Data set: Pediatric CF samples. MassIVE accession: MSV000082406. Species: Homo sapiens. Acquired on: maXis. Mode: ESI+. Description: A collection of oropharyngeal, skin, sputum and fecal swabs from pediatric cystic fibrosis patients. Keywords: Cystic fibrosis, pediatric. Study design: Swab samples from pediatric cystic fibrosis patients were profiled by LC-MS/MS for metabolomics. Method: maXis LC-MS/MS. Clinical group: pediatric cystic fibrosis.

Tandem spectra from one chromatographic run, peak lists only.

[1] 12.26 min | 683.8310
+++ [over 50%] at m/z 117.0869,175.1295,233.1741,365.1351,366.1369,389.2462,447.2859,617.5079,680.5235,681.5316.

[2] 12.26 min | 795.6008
+++ [over 50%] at m/z 793.6158,795.6010.
++ [10 to 50%] at m/z 310.2784.
+ [up to 10%] at m/z 309.2716,311.2837,396.3002,425.3093,659.5243,660.5292,792.6303.

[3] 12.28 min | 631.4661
+++ [over 50%] at m/z 283.2592,349.2079.
++ [10 to 50%] at m/z 327.2245,345.2409,350.2154,561.4454,562.4481,629.5042,631.4703.
+ [up to 10%] at m/z 317.2078.

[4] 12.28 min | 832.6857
+++ [over 50%] at m/z 307.2599.
++ [10 to 50%] at m/z 308.2600.
+ [up to 10%] at m/z 117.0875,227.1978,309.2711,311.2886,547.3958,631.4643,829.6154,830.6116.

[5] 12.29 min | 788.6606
+++ [over 50%] at m/z 307.2601.
++ [10 to 50%] at m/z 227.1959,308.2632,309.2732,445.2282,785.6151,786.6062,788.6511.
+ [up to 10%] at m/z 311.2937,315.2988.

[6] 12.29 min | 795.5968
+++ [over 50%] at m/z 793.6132.
++ [10 to 50%] at m/z 309.2771,310.2805,631.4670.
+ [up to 10%] at m/z 98.1014,270.2410,311.2908,357.2747,397.2821,659.5211.

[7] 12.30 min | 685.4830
+++ [over 50%] at m/z 117.0854,166.0820,233.1731,430.3301,683.5353.
++ [10 to 50%] at m/z 175.1299,447.2865,505.3270,563.3776,682.5272.

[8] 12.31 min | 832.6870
+++ [over 50%] at m/z 307.2615,832.6873.
++ [10 to 50%] at m/z 177.1081,289.2467,308.2655,311.2891,351.2835,549.4370,829.6422,830.6321.

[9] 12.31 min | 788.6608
+++ [over 50%] at m/z 307.2602.
++ [10 to 50%] at m/z 227.1994,308.2626,309.2770,445.2295,785.6044,786.6179,788.6537.
+ [up to 10%] at m/z 177.1102,283.2571.

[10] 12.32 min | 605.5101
+++ [over 50%] at m/z 605.5086.
++ [10 to 50%] at m/z 295.2213,323.2526,603.4926.
+ [up to 10%] at m/z 107.0816,255.2281,293.2061,296.2227,305.2462,324.2580.

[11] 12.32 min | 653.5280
+++ [over 50%] at m/z 337.1014.
++ [10 to 50%] at m/z 338.1051,587.4656,653.5295.
+ [up to 10%] at m/z 265.2473,339.1088,339.2854,369.2369,588.4645,651.5470.

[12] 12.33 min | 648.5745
+++ [over 50%] at m/z 337.1019.
++ [10 to 50%] at m/z 255.2285,338.1042.
+ [up to 10%] at m/z 159.1148,239.1231,256.2320,264.2621,283.2594,309.2780,645.5242.

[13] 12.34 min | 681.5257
+++ [over 50%] at m/z 365.1336,681.5249.
++ [10 to 50%] at m/z 337.1016,366.1379,447.2921,505.3345,563.3740,621.4139.
+ [up to 10%] at m/z 338.1063,679.5422.

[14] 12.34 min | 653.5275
+++ [over 50%] at m/z 337.1035.
++ [10 to 50%] at m/z 338.1085,587.4629,653.5287.
+ [up to 10%] at m/z 265.2506,339.1089,369.2337,588.4642,651.4916,651.5512.

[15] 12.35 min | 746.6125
+++ [over 50%] at m/z 227.1963,307.2597.
++ [10 to 50%] at m/z 157.1208,308.2654,309.2755.
+ [up to 10%] at m/z 203.1200,311.2876,403.2705,742.5955,743.5759.

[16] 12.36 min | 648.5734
+++ [over 50%] at m/z 337.1015.
++ [10 to 50%] at m/z 255.2280,338.1054.
+ [up to 10%] at m/z 256.2324,264.2661,283.2621,297.2759.

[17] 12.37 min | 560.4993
+++ [over 50%] at m/z 560.4948.
++ [10 to 50%] at m/z 159.1164,247.1654,264.2663,557.4554,558.4494.
+ [up to 10%] at m/z 121.0996,165.1176,243.1975,249.1153.

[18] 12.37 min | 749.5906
+++ [over 50%] at m/z 749.5916.
++ [10 to 50%] at m/z 227.1975,309.2771,310.2841,747.5925.
+ [up to 10%] at m/z 95.0816,228.1999,308.2607,613.4841,617.5067.

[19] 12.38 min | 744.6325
+++ [over 50%] at m/z 307.2603.
++ [10 to 50%] at m/z 227.1981,308.2597,309.2751,741.5908,742.5839.
+ [up to 10%] at m/z 137.1297,310.2774,327.2235,744.6239.

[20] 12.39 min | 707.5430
+++ [over 50%] at m/z 365.1332,707.5430.
++ [10 to 50%] at m/z 120.0765,166.0834,366.1337,705.5625.
+ [up to 10%] at m/z 310.2807,311.2927,430.3296,705.4888.

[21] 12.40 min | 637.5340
+++ [over 50%] at m/z 637.5347.
++ [10 to 50%] at m/z 635.5035.
+ [up to 10%] at m/z 227.1952,255.2281,266.2518,283.2618,284.2626,325.1982,337.1005,634.5164.

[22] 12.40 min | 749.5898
+++ [over 50%] at m/z 749.5902.
++ [10 to 50%] at m/z 227.1983,307.2603,309.2776,747.5853.
+ [up to 10%] at m/z 310.2785,351.2098,453.3033,613.4783,746.5894.

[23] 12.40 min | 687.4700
+++ [over 50%] at m/z 685.5361.
++ [10 to 50%] at m/z 215.1404,233.1712,438.2827,447.2914,467.3031,505.3347,617.5145,679.4612,687.4684.

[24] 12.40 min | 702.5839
+++ [over 50%] at m/z 227.1976,309.2762.
++ [10 to 50%] at m/z 307.2606,308.2705,310.2806,365.1340,699.5500.
+ [up to 10%] at m/z 228.1989,281.2482,698.5624.

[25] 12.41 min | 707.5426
+++ [over 50%] at m/z 365.1338,707.5421.
++ [10 to 50%] at m/z 166.0827,366.1369,705.5581.
+ [up to 10%] at m/z 227.1975,309.2753,311.2873,430.3222,686.7953.

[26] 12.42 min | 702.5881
+++ [over 50%] at m/z 227.1980,309.2766.
++ [10 to 50%] at m/z 228.2009,307.2604,308.2639,310.2806,365.1380,698.5574,699.5583.
+ [up to 10%] at m/z 135.1138.

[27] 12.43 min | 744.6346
+++ [over 50%] at m/z 307.2607,741.5870.
++ [10 to 50%] at m/z 227.2008,308.2690,309.2746,742.5984.
+ [up to 10%] at m/z 109.1010,228.1995,317.2068,353.3499.

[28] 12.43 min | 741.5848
+++ [over 50%] at m/z 307.2613,741.5850.
++ [10 to 50%] at m/z 256.2283,397.3749,605.4465,739.5789.
+ [up to 10%] at m/z 95.0820,121.0939,257.2318,617.5070.

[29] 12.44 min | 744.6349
+++ [over 50%] at m/z 307.2612.
++ [10 to 50%] at m/z 227.2015,308.2655,741.5908,742.5877.
+ [up to 10%] at m/z 121.0984,137.1278,309.2766,310.2799,311.2904.

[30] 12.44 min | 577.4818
+++ [over 50%] at m/z 575.5023,577.4810.
++ [10 to 50%] at m/z 235.1275,337.1050,338.1139,575.3953.
+ [up to 10%] at m/z 131.0829,261.1093,271.3139,366.1403.
